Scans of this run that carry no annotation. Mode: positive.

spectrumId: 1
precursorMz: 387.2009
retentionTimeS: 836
masses: [387.2025,385.2579,341.1925,385.2971,135.0045,90.9769,80.9459,82.9400,385.2314,218.9186,217.8784,344.1721,189.0079,339.3407,304.9863,385.1169,188.0204,206.8894,270.9721,385.0700,304.9557,133.9820,299.1381,307.1884,216.9160,348.9565,349.1376,269.0371,184.8901]
heights: [1000,200,177,116,112,104,98,96,83,77,56,52,50,48,44,40,39,39,39,39,37,35,35,35,33,27,27,25,23]

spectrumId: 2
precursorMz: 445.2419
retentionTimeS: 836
masses: [445.2433,443.3488,443.3022,387.2054,132.9916,135.0051,216.9242,376.9271,274.8804,148.9362,283.0927,315.1923,196.8678,398.9628,399.2226,140.0446,271.1154,80.9516,226.9548,163.0026,214.9872,255.0780,399.1867,273.1419,316.8467,157.0170,190.9700,263.1205,328.8858,198.8611,216.8291,218.9220,243.9471,267.0601,304.9821,82.9457]
heights: [1000,207,148,136,134,134,131,122,108,102,94,91,88,88,85,74,74,71,71,68,68,68,62,60,60,57,57,54,54,51,51,51,51,51,51,48]

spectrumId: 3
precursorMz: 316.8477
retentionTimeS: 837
masses: [80.9486,82.9445,148.9362,190.9041,90.9779,158.9551,188.9527,238.8346,213.1291,149.9464,246.9360,269.0952,228.1116,279.1692,261.1280,107.9662,207.9234,299.1851,256.9806,315.2016,315.2458,274.9254,249.9325,270.2041,257.9040]
heights: [1000,529,362,238,190,157,152,148,133,129,129,114,110,110,105,95,95,95,91,91,91,86,81,81,71]

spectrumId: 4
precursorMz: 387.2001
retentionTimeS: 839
masses: [387.1983,80.9471,385.2561,341.1905,216.9192,198.8542,218.9241,385.1824,341.2750,385.2138,175.0357,283.1490,385.1196,135.0038,219.9310,191.0299,316.9806,317.9922,320.9406,260.9532,82.9467,335.9034,344.9752,347.1769,366.9370,341.1196,342.8282,342.1992]
heights: [1000,215,210,169,73,56,53,43,38,38,37,33,33,32,29,27,27,27,26,25,23,23,23,23,22,21,21,19]

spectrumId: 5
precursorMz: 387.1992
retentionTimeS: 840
masses: [387.2010,385.2526,90.9773,385.2879,135.0070,184.8852,216.9270,80.9482,218.9256,302.8927,341.2018,88.0537,260.9457,342.8007,219.9368,353.1360,359.2075,287.1573,321.9630,132.9857,150.0733,348.9626,225.0771,160.0324,330.1902,344.9781,199.0064,259.1277,269.0533,322.2501,325.9601,345.0134,148.9346,385.1692,82.9451,206.8910]
heights: [1000,426,155,140,117,99,99,95,95,72,68,65,65,63,61,61,56,54,54,52,52,52,50,47,47,47,43,43,43,43,43,43,41,38,36,36]

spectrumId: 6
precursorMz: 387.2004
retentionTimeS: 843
masses: [387.2007,385.2610,80.9495,218.9206,82.9458,216.9259,341.1942,144.0548,132.9864,185.0381,194.0349,334.3789,385.1987,82.9281,180.0424,158.9663,190.8938,299.1523,260.9515,220.8616,253.1407,368.1307,218.8700,320.1973,321.8682,384.2776,217.1836,252.8664,375.7628,241.1093,319.2100,184.8911,191.9812,233.9888]
heights: [1000,373,149,108,107,100,70,53,52,49,46,43,43,41,38,37,35,35,33,32,32,32,30,30,30,29,27,24,24,23,23,20,18,17]

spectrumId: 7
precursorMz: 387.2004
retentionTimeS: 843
masses: [387.1974,385.2592,216.9245,82.9439,218.9216,80.9489,304.9977,331.2140,259.1219,276.0444,291.0342,359.0730,308.2934,131.0549,334.8617,323.1188,341.1899,107.9663,217.9408,90.9740,96.9173,345.2660,283.1358,343.0744,345.1966,324.3399,216.8720,332.1500]
heights: [1000,531,228,181,175,168,79,70,62,62,62,58,55,53,53,49,49,47,47,43,40,40,38,36,36,34,28,28]

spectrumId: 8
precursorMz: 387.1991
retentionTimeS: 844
masses: [387.1985,385.2554,80.9481,385.2928,216.9193,82.9439,218.9198,168.9658,341.2018,336.2602,260.9651,355.1712,184.8875,187.0018,251.0048,284.1477,344.9901,270.9865,285.1054,318.8577,217.8811,251.2043,385.0154,179.0305,385.6795]
heights: [1000,509,349,232,150,97,94,76,76,71,69,64,61,56,56,56,56,53,53,48,46,46,43,38,33]

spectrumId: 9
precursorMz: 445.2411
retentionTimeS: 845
masses: [445.2405,443.3039,216.9223,218.9120,341.1900,158.9669,82.9454,195.0053,132.9847,107.9685,378.8653,334.8541,399.2391,238.9118,443.3566,162.9046,235.0256,359.1870,80.9486,385.2115,120.9878,361.0039,278.8097,296.9637,342.1994,252.9155,318.9404,318.9902,380.7558,135.0007,281.7997,306.8963,208.8840,280.9966,387.2435]
heights: [1000,131,90,78,78,74,66,62,52,47,46,44,43,41,40,38,38,38,36,36,33,33,32,32,30,28,27,27,27,25,24,24,22,21,19]

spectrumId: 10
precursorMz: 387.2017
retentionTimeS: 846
masses: [387.2023,385.2602,90.9782,385.2267,80.9472,344.9728,201.9473,216.9271,329.0046,91.9793,223.1262,385.1716,385.2982,234.0086,242.8531,270.9744,384.9754,341.1868,159.9984,319.0044,184.8863,253.1355,198.9633,186.8698,243.0886,170.0828]
heights: [1000,229,172,101,87,64,54,47,45,43,43,43,42,38,38,38,38,35,31,31,29,29,28,24,21,19]

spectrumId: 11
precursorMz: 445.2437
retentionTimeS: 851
masses: [445.2442,216.9211,443.3156,400.2589,82.9447,206.8954,176.0764,399.2331,90.9802,264.8561,443.1847,158.9503,318.8796,162.0500,225.1287,268.9390,277.9058,234.0832,305.1199,443.3632,107.9691,204.9828,205.9246,261.9357,285.1242,125.9764,181.0298,306.8949,375.1270,377.2357,269.1357,404.2807,101.0708,312.8268,382.7798,164.2118]
heights: [1000,106,96,75,67,67,62,55,53,51,50,46,46,44,43,43,41,39,39,39,38,38,38,38,38,34,32,32,31,31,29,29,27,27,27,22]

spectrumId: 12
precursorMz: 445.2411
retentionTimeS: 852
masses: [445.2415,216.9217,443.3427,80.9487,90.9782,443.2858,399.3007,82.9416,320.1270,385.9445,442.3984,268.9493,322.0019,148.9820,226.9503,208.9765,243.9414,242.8479,399.2346,360.2150,371.1967,208.8831,290.9297,177.1174,218.9156,306.8323,342.2032,144.9882,158.9631,400.2266,400.9482,160.9858,264.8968,354.9901,376.2426,175.0389]
heights: [1000,217,93,91,82,73,62,60,60,57,57,53,53,52,52,50,50,48,48,46,43,41,41,39,39,39,39,37,36,36,36,34,34,34,34,32]

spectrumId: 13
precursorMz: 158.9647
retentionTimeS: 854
masses: [90.9765]
heights: [1000]

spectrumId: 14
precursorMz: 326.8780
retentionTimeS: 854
masses: [90.9778,158.9655,115.9626,190.9017,279.9061,325.3267,80.9500,258.8831,279.0305,218.9139,280.1822,191.9016,283.1565,162.9042,284.9158,184.8905,245.8788,280.8938,138.9023,288.9048,325.2629,107.9640,190.9610,212.0843,233.8977,297.9221,302.1058,304.9228,262.2144]
heights: [1000,269,214,214,179,149,139,139,139,124,124,119,119,114,99,95,95,95,85,85,85,80,80,80,80,80,80,75,65]

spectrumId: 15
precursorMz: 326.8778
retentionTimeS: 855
masses: [90.9764,158.9670,283.1514,261.8941,280.9052,210.8846,279.1978,80.9466,145.0670,245.8891,258.8913,233.9010,262.8954,258.9600,285.8206,325.2527,118.9727,260.9228,207.0335,259.1422,224.8572,218.9204,238.8342,251.9088,258.1197,267.0236,324.3246,281.2234,325.0887,216.9254,325.1728,264.9790,294.8261,269.0227]
heights: [1000,428,344,272,224,168,160,152,148,124,124,120,116,112,112,108,104,104,100,100,84,80,80,80,80,72,72,68,68,64,64,60,60,44]

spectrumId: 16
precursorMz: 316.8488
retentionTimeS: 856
masses: [80.9487,90.9767,148.9389,132.9942,102.0919,203.1299,215.1381,277.1433,296.9956,87.9782,190.8994,235.8528,98.9538,150.9322,268.9263,133.9298,292.8969,158.9674,208.9116,269.1368,190.9729,281.1671,262.2578,315.1442,315.1761]
heights: [1000,256,196,181,156,151,146,146,141,136,131,131,126,121,116,111,111,106,101,101,95,95,60,60,55]

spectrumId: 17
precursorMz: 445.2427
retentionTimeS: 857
masses: [445.2398,399.2435,216.9216,80.9494,206.8937,226.9537,82.9430,266.9934,306.8877,443.1913,397.8311,443.3284,359.2140,242.9401,326.9614,341.1040,140.9751,384.9747,184.9823,208.9444,216.8893,318.9732,443.2437,218.9112,233.0634,274.8911,284.8138,442.9673,239.9040,342.1988,354.2299,376.9538,158.9677,244.9204,383.9659,384.9167]
heights: [1000,346,307,161,136,134,92,74,74,74,72,69,67,64,64,64,62,62,59,59,59,57,57,54,54,54,54,54,52,52,52,52,49,49,49,49]

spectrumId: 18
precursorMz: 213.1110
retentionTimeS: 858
masses: [213.1126,130.0866,97.0995,170.1180,171.1953,170.0391]
heights: [1000,392,132,132,84,62]

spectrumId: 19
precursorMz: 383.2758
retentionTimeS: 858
masses: [383.2767,80.9477,341.1951,338.3438,184.8878,216.9126,242.8532,198.0221,224.9958,135.0047,163.0001,134.0176,163.0700,286.8140,258.9675,216.8850,90.9771,195.1668,292.8655,324.2002,381.2632,196.8610,322.2934,381.1713,213.9698,303.0016,204.7773,315.1172,246.9150,341.8210,381.2334,345.0113,349.1125,340.0410,241.0159,366.2232]
heights: [1000,276,192,162,140,133,107,104,101,94,94,91,88,88,81,78,75,75,75,75,71,65,65,65,62,62,55,55,52,52,52,45,45,39,36,36]

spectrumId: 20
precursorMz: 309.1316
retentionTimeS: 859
masses: [309.1301,90.9773,268.9965,184.8896,142.9392,91.9795,82.9295,142.8993,262.8914,138.9166,162.9952,250.9238,269.9990,292.9862,270.1712,293.2778,239.1548]
heights: [1000,182,153,148,113,108,103,103,103,94,94,94,89,89,84,84,79]

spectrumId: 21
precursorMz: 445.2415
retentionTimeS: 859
masses: [445.2399,80.9474,216.9258,376.8282,158.9604,339.2368,226.8881,400.2357,443.3047,215.1027,399.2346,320.0133,216.8939,314.1634,206.8835,272.9687,258.9552,356.7471,219.9240,443.2686,278.1091,341.1856,222.9783,281.9920,399.2738,261.1362,324.8325,208.8949,236.9604,275.1163,284.8051,82.9429,309.1313,342.1978,379.1591]
heights: [1000,189,105,64,59,59,57,55,53,50,50,48,45,43,41,41,38,38,36,36,33,33,31,31,31,29,29,28,28,28,24,22,22,22,19]

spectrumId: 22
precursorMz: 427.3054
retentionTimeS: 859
masses: [427.3070,90.9772,158.9643,135.0037,226.9528,216.9252,80.9500,232.9827,156.9176,404.9671,184.8955,107.9634,310.8398,418.7641,249.9113,288.9463,300.9824,358.8618,205.0049,283.1004,256.8177,140.9008,203.0579,301.8925,315.0145,257.0737,231.0959,384.3360,220.1459,408.3339,425.3267,166.0574,302.9936,328.8116,378.8203,385.0767]
heights: [1000,137,133,80,65,52,51,51,48,48,46,42,42,41,39,39,39,39,38,38,36,35,33,33,33,32,29,29,27,27,27,26,25,25,23,23]

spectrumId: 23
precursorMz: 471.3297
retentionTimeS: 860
masses: [471.3292,200.9571,216.9170,175.0401,469.3824,286.7822,270.9746,242.2858,167.9248,424.8668,469.3240,343.2305,288.8400,392.1487,80.9460,216.8737,280.0517,451.3306,310.9239,428.9971,269.9563,287.9953,425.0035,426.7484,306.8130,309.0263,369.3497,232.8958,275.0016,322.0348,208.8888,395.2253]
heights: [1000,132,112,94,80,71,69,65,56,56,56,51,49,49,47,47,47,47,45,45,42,38,38,38,36,36,36,33,33,29,27,25]

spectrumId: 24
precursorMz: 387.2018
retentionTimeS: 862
masses: [387.1988,385.2592,90.9785,341.1912,216.9190,385.3070,128.9598,184.8932,222.8390,221.0035,275.1034,172.9826,342.1965,179.0114,316.9854,82.9422,147.9109,192.9188,342.1558,270.9786,368.2691,372.3520,226.9458,252.9061,345.0028,130.0493,260.9151,385.1473,139.9806,218.9176,385.0808,203.0882,318.9910,379.9874,342.8354,343.7769]
heights: [1000,371,144,141,76,76,59,56,44,39,39,38,38,37,37,34,34,32,32,31,31,31,30,30,30,28,28,28,27,25,25,24,20,20,18,18]

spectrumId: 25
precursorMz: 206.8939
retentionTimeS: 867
masses: [80.9479,194.9628,139.0928,205.1741,166.1155,135.9668,166.9891,189.0906]
heights: [1000,154,114,98,94,85,65,57]

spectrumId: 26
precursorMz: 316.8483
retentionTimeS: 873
masses: [90.9723,80.9473,190.9055,136.0338,246.8434,82.9458,195.1220,233.8542,256.9604,315.1792,315.1382,213.0880,301.2421,146.1052,246.9039,314.7135,315.2256,180.8690,164.0980]
heights: [1000,831,678,559,491,458,441,424,424,424,339,322,305,271,271,271,254,203,186]

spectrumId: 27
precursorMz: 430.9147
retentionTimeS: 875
masses: [226.9529,158.9644,90.9768,429.3017,428.3112,226.9855,178.0283,429.1784,220.8390,296.8621,428.3945,294.9269,362.9294,168.9978,189.0022,217.0133,429.2412,331.1170,184.8947,361.1659,98.9176,184.0289,258.1606,198.8638,208.0691,227.9635,108.9899,259.0303,252.8808,257.0721,339.1554,389.3513,160.0332,365.1335,82.9462,181.0491]
heights: [1000,327,269,149,145,78,70,64,58,58,58,56,56,54,54,54,54,52,50,50,48,48,48,46,46,44,40,40,38,38,38,38,36,36,34,34]

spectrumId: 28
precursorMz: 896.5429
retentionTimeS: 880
masses: [828.5577,896.5475,645.4946,829.5553,623.4972,272.0220,892.6604,773.5186,862.4984,480.3366,541.0722,769.4662,854.6630,140.0683,844.3123,319.7465,550.3251,670.9780,830.5303,832.5763,892.5577,894.9866,238.9015,250.0989,284.0145,527.3453,629.5651,104.1040,293.1802,326.0007,515.2597,624.5047,254.8860,564.7465,616.0977,750.4612]
heights: [1000,504,364,309,218,209,205,195,195,186,173,164,164,146,146,136,136,136,136,136,136,136,132,132,132,132,132,127,123,123,123,123,118,118,118,118]

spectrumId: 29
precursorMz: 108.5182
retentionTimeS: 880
masses: [98.0143,87.0041,106.0149,88.0030,77.9998,97.0101,96.0088,86.0048,107.0144,100.0110,97.9539,83.0615,99.9130]
heights: [1000,578,304,294,208,208,166,107,107,76,69,48,42]

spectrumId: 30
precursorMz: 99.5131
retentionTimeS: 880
masses: [97.0106,98.0095,88.0062,96.0121,87.0042,78.9966,74.9388,89.0053,90.9517,92.9480]
heights: [1000,277,256,100,81,57,43,25,20,18]

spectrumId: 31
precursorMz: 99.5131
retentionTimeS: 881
masses: [97.0109,98.0083,88.0050,87.0060,89.0023,96.0107,92.9484,97.0647,78.9988,74.9402]
heights: [1000,224,200,102,82,79,44,19,19,17]

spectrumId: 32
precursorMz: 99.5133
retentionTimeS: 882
masses: [97.0106,96.0106,87.0062,98.0100,88.0056,96.9407,90.9486,78.0021,89.9383,87.9903,79.0173]
heights: [1000,442,344,138,120,53,42,38,36,34,32]

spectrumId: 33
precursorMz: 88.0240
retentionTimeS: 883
masses: [78.0010,86.0087]
heights: [1000,281]

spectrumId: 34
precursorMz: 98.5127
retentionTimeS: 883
masses: [96.0098,87.0044,97.0114,88.0056,87.0660,88.0174,74.9366,95.0126,90.9491]
heights: [1000,625,393,124,121,103,85,85,60]

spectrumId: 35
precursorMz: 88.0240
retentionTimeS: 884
masses: [86.0073]
heights: [1000]

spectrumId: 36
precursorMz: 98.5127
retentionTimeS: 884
masses: [87.0058,96.0103,97.0107,86.8885,95.0137,88.0130]
heights: [1000,896,122,92,80,64]

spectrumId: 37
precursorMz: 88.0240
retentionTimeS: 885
masses: [80.0499,77.9990]
heights: [1000,636]

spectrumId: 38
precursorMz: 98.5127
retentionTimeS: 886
masses: [96.0097,87.0051,97.0055,90.9481,86.8758,96.9844,74.9367,76.9344,87.1117,96.1185]
heights: [1000,811,105,94,70,66,55,55,51,27]

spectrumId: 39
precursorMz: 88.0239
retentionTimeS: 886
masses: [86.0068,78.0004]
heights: [1000,475]

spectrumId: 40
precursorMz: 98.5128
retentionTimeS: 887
masses: [96.0100,87.0045,97.0097,88.0054,86.0089,90.9454,95.0107,77.9968,87.0622,74.9396]
heights: [1000,637,162,90,66,64,57,56,46,27]

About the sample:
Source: Mus musculus
Mass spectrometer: maXis
Study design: Metabolomics of a mouse model of autism induced by maternal immune stimulation (poly I:C) in pregnant mice, with offspring or dams carrying or not Streptococcus colonization. Many tissues and biofluids (feces, brain, liver, placenta, intestine, serum, urine) were sampled.
Sample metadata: material: serum; treatment: poly I:C, Streptococcus
Dataset: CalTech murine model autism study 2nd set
